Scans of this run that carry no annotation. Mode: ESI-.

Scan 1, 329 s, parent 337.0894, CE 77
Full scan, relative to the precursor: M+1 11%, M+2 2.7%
61.9884; 100 / 53.4479; 64 /
55.3747; 64 / 145.4098; 60 /
52.9670; 59 / 105.3729; 59 /
165.7679; 55 / 86.6258; 54 /
61.3178; 54

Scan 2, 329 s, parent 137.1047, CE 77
137.1047; 100 / 90.0959; 1

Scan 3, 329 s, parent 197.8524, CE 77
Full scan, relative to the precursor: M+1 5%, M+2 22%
61.9885; 100 / 45.9935; 4 /
197.8528; 3

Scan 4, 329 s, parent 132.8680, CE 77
132.8681; 100 / 66.1065; 2

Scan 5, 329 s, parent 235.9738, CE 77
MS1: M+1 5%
59.0140; 100 / 116.1239; 8 /
151.6441; 8 / 205.7505; 8 /
94.2215; 8 / 170.1039; 7

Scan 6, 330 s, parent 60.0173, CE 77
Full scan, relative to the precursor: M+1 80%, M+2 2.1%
60.0173; 100

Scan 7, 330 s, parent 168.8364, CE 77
168.8364; 100 / 152.0618; 8 /
59.2865; 8 / 137.5334; 8 /
47.3419; 8 / 133.3103; 7 /
89.3833; 7 / 45.0248; 7

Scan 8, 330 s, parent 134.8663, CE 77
134.8656; 100 / 123.0991; 3 /
88.0593; 2 / 89.0506; 2

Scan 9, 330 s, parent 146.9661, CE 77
61.9885; 100 / 45.9935; 4

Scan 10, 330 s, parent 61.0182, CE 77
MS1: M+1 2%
61.0181; 100

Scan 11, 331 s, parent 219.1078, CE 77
137.1047; 100 / 97.9387; 6 /
59.0140; 5 / 63.0559; 5

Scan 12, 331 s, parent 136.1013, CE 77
136.1009; 100 / 112.4152; 7 /
64.3355; 7 / 74.2526; 6 /
69.4437; 6 / 125.7327; 6 /
67.2397; 6

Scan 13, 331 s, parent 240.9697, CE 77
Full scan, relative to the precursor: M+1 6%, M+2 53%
59.0140; 100 / 139.0766; 9 /
228.0565; 9 / 91.9368; 9

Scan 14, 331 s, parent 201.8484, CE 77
59.0139; 100 / 61.9885; 88 /
60.0176; 12 / 89.9521; 7

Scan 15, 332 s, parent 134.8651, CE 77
134.8655; 100 / 103.0998; 3

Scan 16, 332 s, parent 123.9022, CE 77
123.9023; 100 / 99.0606; 8 /
57.7008; 7

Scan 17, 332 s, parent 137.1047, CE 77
137.1048; 100 / 136.8631; 3 /
137.0822; 1 / 137.0784; 1 /
137.1492; 1 / 137.0688; 1 /
137.1329; 1

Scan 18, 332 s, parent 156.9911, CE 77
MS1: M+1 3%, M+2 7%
59.0140; 100 / 64.0613; 7

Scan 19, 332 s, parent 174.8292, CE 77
174.8276; 100 / 153.3761; 23 /
106.9880; 21 / 75.8553; 20 /
151.4090; 20 / 66.5839; 19 /
44.7731; 19 / 71.6031; 19

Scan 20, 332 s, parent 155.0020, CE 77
74.6916; 100 / 65.9110; 95

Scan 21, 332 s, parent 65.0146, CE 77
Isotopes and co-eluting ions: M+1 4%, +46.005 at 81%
65.0146; 100 / 40.2948; 5

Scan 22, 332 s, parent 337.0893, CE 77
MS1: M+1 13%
61.9884; 100 / 98.1939; 73 /
52.2459; 67 / 54.9069; 67 /
178.9503; 67 / 56.5463; 61 /
95.7181; 57

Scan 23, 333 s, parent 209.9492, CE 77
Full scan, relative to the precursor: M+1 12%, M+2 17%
61.9884; 100 / 87.8872; 7 /
131.0674; 7 / 76.0606; 7

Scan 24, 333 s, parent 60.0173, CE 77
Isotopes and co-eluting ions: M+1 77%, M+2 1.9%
60.0173; 100 / 59.0141; 1

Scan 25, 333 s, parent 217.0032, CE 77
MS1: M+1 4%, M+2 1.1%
59.0139; 100 / 174.9929; 26 /
217.0037; 7

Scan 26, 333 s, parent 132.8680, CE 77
132.8681; 100 / 44.0681; 3 /
65.8646; 2

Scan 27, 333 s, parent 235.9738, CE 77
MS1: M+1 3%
59.0139; 100 / 163.1682; 9 /
196.9983; 9 / 93.9338; 8

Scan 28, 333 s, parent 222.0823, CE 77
61.9885; 100 / 123.9025; 20 /
59.0140; 9 / 132.9724; 6

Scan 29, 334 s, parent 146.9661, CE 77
61.9885; 100 / 45.9936; 4

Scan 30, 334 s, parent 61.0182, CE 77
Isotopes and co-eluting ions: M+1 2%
61.0182; 100

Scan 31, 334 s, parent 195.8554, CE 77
61.9885; 100 / 45.9934; 5 /
195.8565; 3

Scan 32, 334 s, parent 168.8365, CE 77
168.8364; 100 / 88.5009; 16 /
85.7152; 13 / 62.9680; 12 /
63.3797; 12 / 117.4582; 12 /
58.2284; 11 / 127.8502; 11 /
72.3484; 11 / 40.5879; 10

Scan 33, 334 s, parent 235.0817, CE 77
137.1048; 100 / 59.0140; 78 /
187.1091; 11

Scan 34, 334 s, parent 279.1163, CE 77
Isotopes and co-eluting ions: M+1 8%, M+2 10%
137.1048; 100 / 78.7880; 14 /
101.3983; 14 / 134.5183; 14

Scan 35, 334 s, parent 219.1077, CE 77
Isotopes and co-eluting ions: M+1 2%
137.1048; 100 / 59.0140; 5 /
94.0829; 3

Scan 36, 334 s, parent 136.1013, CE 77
136.1009; 100 / 63.3671; 6 /
48.1127; 6 / 79.2221; 6 /
68.9814; 5 / 81.7827; 5 /
54.4449; 5 / 86.6562; 5 /
42.6854; 5 / 94.0512; 5

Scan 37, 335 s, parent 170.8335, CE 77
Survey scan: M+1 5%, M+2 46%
170.8332; 100 / 50.0454; 8

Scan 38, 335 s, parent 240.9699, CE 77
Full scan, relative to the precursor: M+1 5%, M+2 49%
59.0140; 100 / 52.3728; 11 /
157.3564; 10 / 56.9539; 10

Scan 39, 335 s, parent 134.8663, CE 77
134.8657; 100 / 92.8731; 3

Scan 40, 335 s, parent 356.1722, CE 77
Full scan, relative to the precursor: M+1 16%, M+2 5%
50.9156; 100 / 61.9888; 98 /
236.5628; 90 / 77.5169; 82 /
52.5022; 81 / 248.3906; 72

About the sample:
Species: Escherichia coli
MS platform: Thermo Orbitrap Exploris 240
Preparation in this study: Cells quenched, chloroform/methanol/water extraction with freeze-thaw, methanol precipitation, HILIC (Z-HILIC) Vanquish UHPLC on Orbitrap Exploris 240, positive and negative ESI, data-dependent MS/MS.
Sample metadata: material: bacterial cell pellet; time: 4 h; dose: 4x MIC; strain: clinical isolate
Dataset: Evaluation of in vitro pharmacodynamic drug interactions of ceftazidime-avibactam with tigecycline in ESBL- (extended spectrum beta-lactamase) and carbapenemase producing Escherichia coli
